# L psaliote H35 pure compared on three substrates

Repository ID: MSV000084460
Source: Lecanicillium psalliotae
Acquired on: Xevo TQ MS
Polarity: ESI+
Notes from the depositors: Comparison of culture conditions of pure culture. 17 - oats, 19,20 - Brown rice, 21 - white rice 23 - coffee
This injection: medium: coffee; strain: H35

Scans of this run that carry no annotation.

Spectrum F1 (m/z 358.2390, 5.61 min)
138.1261 = 18
233.1033 = 13
245.0943 = 10
254.1004 = 11
278.1183 = 9
299.0790 = 9
301.1481 = 14
316.1559 = 13
317.1234 = 17
318.1180 = 13
320.1337 = 12
327.1933 = 100
329.1600 = 10
330.1122 = 10
331.0878 = 11
331.2017 = 56
342.1410 = 9
343.1385 = 13

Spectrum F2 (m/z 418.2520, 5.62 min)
198.1530 = 38
361.1064 = 32
376.1599 = 34
390.2768 = 100
392.1594 = 46
401.1550 = 32
401.2081 = 34
402.1273 = 37
402.1701 = 56
402.2134 = 53
403.1712 = 35
403.2221 = 41

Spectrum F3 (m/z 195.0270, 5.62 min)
110.0681 = 6
110.0754 = 5
138.0662 = 100
139.0715 = 14
141.0675 = 4
165.0697 = 6
167.0865 = 4
168.0732 = 5
179.0838 = 6

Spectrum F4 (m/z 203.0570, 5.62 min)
103.0559 = 10
105.0727 = 10
122.0602 = 10
131.0542 = 10
148.0800 = 9
160.0796 = 17
162.0403 = 16
162.0671 = 10
163.0391 = 11
163.0539 = 40
163.0700 = 11
164.0625 = 57
165.0597 = 25
168.0817 = 16
174.0864 = 13
174.1833 = 11
175.0400 = 9
175.0944 = 10
176.0529 = 54
179.0871 = 15
185.0962 = 10
186.0880 = 18
188.0978 = 11
188.1154 = 11
189.0993 = 12
190.0699 = 15
191.0820 = 23
192.0955 = 18
203.0602 = 100

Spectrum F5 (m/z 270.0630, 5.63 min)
83.0645 = 7
105.0705 = 38
138.0791 = 8
151.0849 = 18
167.1180 = 100
187.1237 = 15
215.1257 = 14
224.1122 = 6
226.0867 = 9
227.0920 = 20
227.1116 = 6
228.0652 = 10
228.0957 = 6
228.1091 = 6
229.1327 = 6
241.0706 = 11
242.0821 = 31
242.1149 = 19
242.1420 = 47
243.0890 = 6
252.0998 = 15
254.0985 = 8
255.0907 = 14
256.0941 = 6
256.1308 = 6

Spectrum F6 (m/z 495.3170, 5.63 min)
236.1483 = 27
276.2050 = 5
336.2291 = 83
337.2319 = 21
364.2234 = 100
365.2240 = 16
366.2336 = 5
382.2311 = 7
414.1742 = 7
479.2709 = 4
480.1385 = 5
480.3702 = 35
495.3152 = 81

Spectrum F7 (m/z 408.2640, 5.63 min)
150.1273 = 42
151.1304 = 4
263.2119 = 100
264.2149 = 19
291.2037 = 7
309.2173 = 12

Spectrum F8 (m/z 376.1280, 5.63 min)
180.1719 = 84
267.1138 = 42
283.2638 = 50
293.2258 = 51
333.1652 = 46
334.1378 = 56
334.1558 = 60
335.1603 = 100
336.1652 = 45
347.1393 = 40
358.1366 = 50
359.1290 = 56
360.1227 = 45
360.1635 = 68
362.1413 = 48
368.3566 = 48

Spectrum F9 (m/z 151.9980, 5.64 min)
89.0006 = 63
114.0473 = 57
115.0551 = 75
126.0475 = 66
127.0501 = 87
129.0696 = 100
137.0712 = 68

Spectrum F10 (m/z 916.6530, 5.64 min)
144.1491 = 14
183.0883 = 24
184.0628 = 45
184.1546 = 30
226.0876 = 36
239.1377 = 28
279.1797 = 22
284.1987 = 14
293.2702 = 13
305.1806 = 20
375.0634 = 17
393.1693 = 20
455.2386 = 14
470.1355 = 20
489.2007 = 13
489.2778 = 23
523.2690 = 19
563.3474 = 14
568.4003 = 20
571.3768 = 21
582.2253 = 20
598.5011 = 14
647.7078 = 16
698.8415 = 18
768.4809 = 20
769.4456 = 75
771.4636 = 100
784.3790 = 17
881.4617 = 13
883.5411 = 16
885.5549 = 19
887.4782 = 18
899.9833 = 22
900.3307 = 13
914.7737 = 13
916.6589 = 14

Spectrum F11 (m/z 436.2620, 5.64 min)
150.1257 = 10
178.1228 = 39
263.2113 = 86
264.2147 = 12
291.1742 = 5
291.2069 = 33
292.2090 = 8
319.2015 = 16
408.2863 = 100
409.2885 = 24

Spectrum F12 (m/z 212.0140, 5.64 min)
146.0616 = 29
154.0636 = 91
155.0680 = 36
155.0882 = 35
156.0826 = 47
159.0854 = 35
167.0647 = 29
168.0745 = 32
169.1011 = 92
171.0834 = 51
173.0613 = 49
173.0986 = 59
182.0713 = 28
184.0765 = 72
184.1137 = 31
185.1067 = 29
186.0951 = 43
187.0976 = 53
194.0901 = 100
196.0485 = 35
196.0698 = 32
196.0874 = 34
197.0957 = 61
198.0812 = 34
198.0982 = 44
199.0418 = 34
199.0700 = 36

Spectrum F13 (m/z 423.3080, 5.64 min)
237.1616 = 17
291.1665 = 22
297.1847 = 13
298.1927 = 100
299.1967 = 33
380.2412 = 13
380.2614 = 23
381.1582 = 13
391.2987 = 16
405.2254 = 17
406.2328 = 17
407.1320 = 17
407.1874 = 15
408.2515 = 13

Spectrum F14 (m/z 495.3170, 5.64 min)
144.1012 = 12
236.1492 = 91
320.1255 = 11
336.2250 = 43
336.2472 = 13
364.2224 = 66
365.2296 = 19
434.1860 = 10
436.1754 = 15
453.1644 = 11
457.2747 = 25
477.1884 = 12
478.3524 = 33
480.3677 = 90
481.3693 = 14
495.3200 = 100

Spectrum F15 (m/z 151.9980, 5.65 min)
114.0496 = 58
115.0565 = 100
129.0694 = 83

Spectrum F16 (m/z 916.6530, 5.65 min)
147.0751 = 20
189.1329 = 23
200.1436 = 39
216.0990 = 31
221.1230 = 22
314.1051 = 33
344.0284 = 24
420.0966 = 59
430.2192 = 23
431.1116 = 27
445.1344 = 23
445.1897 = 27
523.0643 = 27
526.1607 = 41
563.6486 = 24
568.3101 = 24
578.3600 = 27
639.3636 = 20
647.1801 = 24
679.3787 = 37
705.4276 = 29
734.2277 = 41
734.3951 = 31
768.4642 = 100
769.4467 = 24
771.4737 = 80
772.4601 = 53
819.2655 = 28
883.4234 = 26
899.4600 = 48
901.4041 = 30
916.6411 = 26

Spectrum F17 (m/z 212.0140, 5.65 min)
133.0470 = 25
145.0643 = 30
158.1158 = 45
159.0846 = 25
160.0732 = 24
160.0875 = 31
167.0679 = 28
167.0817 = 36
169.0617 = 24
170.0575 = 36
170.0965 = 62
174.0906 = 42
181.0747 = 25
182.0654 = 43
183.0818 = 31
183.0945 = 35
183.1185 = 25
183.1470 = 25
184.0751 = 100
184.1107 = 38
185.0773 = 35
186.0892 = 90
194.0779 = 36
195.0832 = 39
196.0764 = 57
196.0991 = 27
197.0914 = 28
197.1114 = 43
199.0635 = 33

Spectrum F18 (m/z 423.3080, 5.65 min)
138.0545 = 31
241.1963 = 29
297.1832 = 24
298.1909 = 100
299.1923 = 21
313.1653 = 17
378.2447 = 19
406.2372 = 34
407.2345 = 18
408.1236 = 20
408.1941 = 16

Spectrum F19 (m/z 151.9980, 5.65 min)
114.0512 = 39
127.0488 = 100
134.0582 = 34
145.0588 = 43

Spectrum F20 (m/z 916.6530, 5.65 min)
122.0597 = 53
171.0580 = 32
184.0766 = 54
273.1583 = 34
283.1774 = 33
292.0825 = 32
376.2084 = 59
400.2278 = 33
411.2793 = 38
417.1992 = 32
417.3689 = 40
445.0695 = 42
446.1133 = 43
459.5401 = 72
476.2171 = 100
507.2580 = 42
523.2266 = 35
524.1486 = 35
547.1741 = 35
661.2784 = 36
690.3373 = 40
769.4521 = 34
771.4357 = 99
771.4745 = 65
799.4601 = 87
873.1967 = 52
878.3319 = 36
884.2819 = 32
885.4815 = 81
897.5541 = 33
899.3856 = 35
900.3260 = 55
900.4391 = 35
900.5087 = 54
914.5434 = 32

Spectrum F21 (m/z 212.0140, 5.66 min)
117.0753 = 39
141.0684 = 24
153.0740 = 25
155.0894 = 33
156.0782 = 22
158.0824 = 44
167.0604 = 31
168.0770 = 40
169.0847 = 23
170.0630 = 54
171.0935 = 29
173.0773 = 31
174.0891 = 47
174.0987 = 27
182.0852 = 20
183.0896 = 100
183.1079 = 44
184.0759 = 88
186.0951 = 31
187.1038 = 26
188.1125 = 46
193.0700 = 24
196.0672 = 22
196.0908 = 47
197.0616 = 40
197.0796 = 36
197.0927 = 26
197.1377 = 25
198.0948 = 77

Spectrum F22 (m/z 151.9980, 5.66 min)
126.0469 = 50
127.0594 = 100
128.0653 = 51

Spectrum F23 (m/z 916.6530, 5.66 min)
86.0967 = 26
173.1281 = 22
182.0887 = 49
197.1291 = 27
268.0853 = 26
275.1750 = 37
277.1035 = 25
294.1137 = 46
320.1427 = 100
339.1726 = 41
355.2011 = 25
425.2639 = 38
489.1976 = 31
505.3519 = 46
508.1729 = 42
521.1028 = 24
523.1790 = 26
587.3593 = 34
602.1735 = 46
635.3423 = 24
644.2214 = 31
677.3380 = 24
681.3878 = 31
690.3033 = 24
692.4314 = 57
721.3958 = 25
768.4697 = 34
770.4501 = 44
791.1879 = 59
791.4367 = 27
807.4938 = 26
833.4007 = 28
878.3754 = 38
885.6678 = 31
900.5207 = 66

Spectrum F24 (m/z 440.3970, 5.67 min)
283.2634 = 35
284.2667 = 6
300.2889 = 12
340.3211 = 100
341.3243 = 22

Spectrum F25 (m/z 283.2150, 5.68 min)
160.0744 = 14
183.0928 = 10
201.0909 = 12
201.1041 = 51
214.0856 = 13
215.1214 = 24
226.0878 = 11
240.1021 = 15
241.1105 = 9
242.0833 = 11
243.1137 = 10
254.1157 = 11
255.1454 = 13
265.0879 = 100
266.0847 = 28
266.1175 = 13
267.0911 = 16
267.1346 = 11
268.0955 = 14
268.1263 = 16
269.1348 = 10
283.2147 = 12

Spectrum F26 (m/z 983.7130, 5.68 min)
86.0935 = 24
150.0952 = 28
178.0823 = 30
225.1612 = 22
274.1489 = 30
275.1364 = 69
323.2051 = 21
327.1400 = 29
360.2194 = 31
386.6760 = 34
393.0912 = 21
407.2233 = 29
441.2230 = 22
480.1746 = 41
481.1924 = 21
570.3358 = 94
571.3115 = 43
588.3450 = 23
607.1415 = 31
636.3900 = 40
656.8019 = 24
669.4088 = 94
674.1682 = 58
687.4095 = 24
759.4648 = 31
769.1577 = 27
778.0784 = 37
804.5143 = 30
816.7017 = 28
836.4922 = 100
837.5223 = 33
853.0275 = 22
907.3810 = 22
925.3864 = 22
933.7874 = 34
966.5175 = 42

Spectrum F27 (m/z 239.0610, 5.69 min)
152.0590 = 21
160.0753 = 20
161.1030 = 18
162.1190 = 18
169.1047 = 19
170.0747 = 23
175.0848 = 100
184.0812 = 20
196.1038 = 31
197.0853 = 25
197.1029 = 19
198.0874 = 48
198.9306 = 19
199.0550 = 17
199.1002 = 25
200.0623 = 20
200.1008 = 28
210.0833 = 34
211.1161 = 20
213.1107 = 22
214.0858 = 19
221.1157 = 32
223.0950 = 21
224.0720 = 20
224.0911 = 43
224.1107 = 25
225.0780 = 34

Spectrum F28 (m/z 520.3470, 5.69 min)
86.0963 = 8
124.9992 = 6
184.0741 = 100
502.3367 = 4
505.1922 = 4
505.2357 = 4

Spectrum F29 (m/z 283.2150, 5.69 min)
198.0927 = 32
200.1026 = 32
201.1010 = 87
211.0967 = 33
215.1168 = 34
225.0791 = 32
226.0864 = 32
228.1145 = 37
240.1044 = 40
241.0834 = 60
242.1154 = 65
243.1057 = 81
254.0818 = 42
255.1104 = 38
255.1270 = 34
255.1506 = 33
256.1123 = 33
257.1299 = 40
258.1147 = 100
265.0865 = 97
266.0788 = 47
267.0761 = 33
267.0950 = 32
267.1124 = 53
267.1425 = 33
268.1024 = 41

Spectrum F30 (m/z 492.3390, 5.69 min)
160.0774 = 7
287.0896 = 5
295.1262 = 4
436.2864 = 5
460.1625 = 4
464.2180 = 5
467.2379 = 4
474.2012 = 6
475.2981 = 5
476.2791 = 7
492.3395 = 100

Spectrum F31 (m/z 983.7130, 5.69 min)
127.0841 = 54
288.0314 = 57
348.1186 = 100
350.1745 = 76
350.2451 = 54
370.0915 = 42
388.2258 = 41
389.2228 = 61
393.1981 = 42
458.2801 = 54
471.1560 = 49
471.2011 = 43
487.2783 = 73
504.7075 = 66
506.3584 = 58
517.4191 = 52
539.0338 = 49
570.3266 = 91
578.7310 = 43
602.2693 = 44
637.1851 = 44
645.1738 = 73
652.1982 = 100
669.3835 = 75
722.2304 = 44
732.3884 = 46
810.4960 = 60
826.4720 = 48
839.5251 = 68
853.4990 = 50
910.2460 = 42
913.2700 = 76
924.6186 = 75
953.5363 = 85
965.5668 = 47
967.4359 = 82

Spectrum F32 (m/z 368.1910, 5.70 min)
308.1365 = 18
312.1133 = 20
321.1133 = 19
324.1586 = 20
326.1345 = 23
336.1250 = 21
338.1403 = 25
340.1418 = 22
351.1629 = 25
352.2047 = 28
353.1199 = 24
368.1923 = 100

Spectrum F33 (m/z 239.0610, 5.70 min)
150.1136 = 44
181.0675 = 62
182.0846 = 39
183.0744 = 47
184.1111 = 38
195.0781 = 39
196.1022 = 59
197.0669 = 87
197.0925 = 39
197.1131 = 58
198.0621 = 37
198.0865 = 89
198.0992 = 43
199.0592 = 38
199.1189 = 43
211.0686 = 41
211.0903 = 53
211.1060 = 58
212.1035 = 100
214.0833 = 43
222.0898 = 57
223.0854 = 68
224.0993 = 98
225.0942 = 58
225.1174 = 57
227.0881 = 41

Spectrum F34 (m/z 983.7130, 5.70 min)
172.9948 = 39
263.2310 = 32
279.0802 = 31
283.0628 = 32
352.2148 = 59
374.2641 = 24
388.2190 = 23
418.1974 = 23
474.2138 = 34
498.1770 = 26
521.7854 = 31
525.0887 = 23
569.3442 = 33
570.3311 = 71
576.2973 = 52
609.2868 = 25
615.1606 = 33
639.3105 = 23
652.2957 = 25
668.3185 = 39
669.3710 = 29
682.3653 = 37
686.1615 = 24
686.4718 = 24
687.4406 = 31
696.2503 = 33
718.7153 = 34
758.4659 = 43
791.2391 = 31
803.1340 = 25
824.4117 = 37
836.4911 = 25
838.5016 = 100
852.9561 = 55
894.4141 = 25
952.5275 = 24

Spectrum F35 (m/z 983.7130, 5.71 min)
120.0792 = 36
177.1029 = 27
276.1209 = 50
277.2764 = 38
281.2358 = 70
454.1640 = 28
455.2242 = 59
475.2694 = 38
487.2699 = 36
502.3213 = 40
503.2496 = 28
518.3027 = 43
535.2747 = 43
563.2473 = 26
570.3218 = 63
588.2809 = 26
597.3186 = 30
600.2950 = 31
649.3149 = 30
669.3990 = 52
697.3521 = 48
745.1807 = 79
766.1829 = 31
819.7404 = 40
830.3964 = 97
838.5001 = 66
893.2443 = 42
938.4634 = 36
951.5224 = 39
951.9448 = 28
954.5067 = 59
967.2599 = 37
967.5704 = 46
968.3366 = 100
983.7024 = 29

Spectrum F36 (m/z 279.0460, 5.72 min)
149.1080 = 5
195.0993 = 8
201.0457 = 100
202.0499 = 10
220.0718 = 5
223.1131 = 5
225.0932 = 8
236.0675 = 5
236.1084 = 16
237.0986 = 8
238.0786 = 5
238.1233 = 8
250.0946 = 5
251.0960 = 5
252.1003 = 12
252.1400 = 6
253.0922 = 7
253.1405 = 5
254.1169 = 6
263.0990 = 8
264.1012 = 8
264.1273 = 5
265.0764 = 6
265.1230 = 6

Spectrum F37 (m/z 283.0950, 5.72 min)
181.1319 = 100
191.0806 = 72
213.0667 = 41
228.0977 = 43
236.1504 = 52
240.1014 = 42
240.1351 = 51
241.0921 = 56
241.1129 = 38
241.1284 = 36
242.0673 = 33
254.1174 = 33
256.1292 = 62
264.1049 = 33
265.1006 = 45
265.1224 = 43
266.1143 = 52
266.1279 = 74
267.0994 = 36
267.1254 = 40
268.0967 = 37
269.1031 = 35

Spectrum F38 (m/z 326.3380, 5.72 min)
173.0972 = 38
184.0944 = 43
186.2217 = 48
202.8546 = 50
251.1342 = 67
268.0858 = 43
268.1232 = 35
283.2627 = 53
284.1107 = 69
286.1295 = 46
298.1397 = 71
308.1263 = 100
309.1158 = 57
309.1813 = 37
310.1383 = 38
312.1205 = 43

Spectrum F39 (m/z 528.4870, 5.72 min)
174.0876 = 9
252.2310 = 28
259.2426 = 13
276.2698 = 100
277.2718 = 12
368.2537 = 8
482.4723 = 26
487.1661 = 8
488.2452 = 13
510.4662 = 68
511.1835 = 8
511.4659 = 27

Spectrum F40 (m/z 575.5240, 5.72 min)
95.0844 = 10
109.0976 = 9
135.1135 = 27
175.1496 = 9
263.2376 = 9
348.2267 = 100
376.2246 = 25
419.2608 = 11
447.2596 = 16
545.1882 = 13
558.2882 = 10
559.1854 = 9
559.3370 = 11
559.4744 = 9
560.2054 = 11
560.3845 = 10
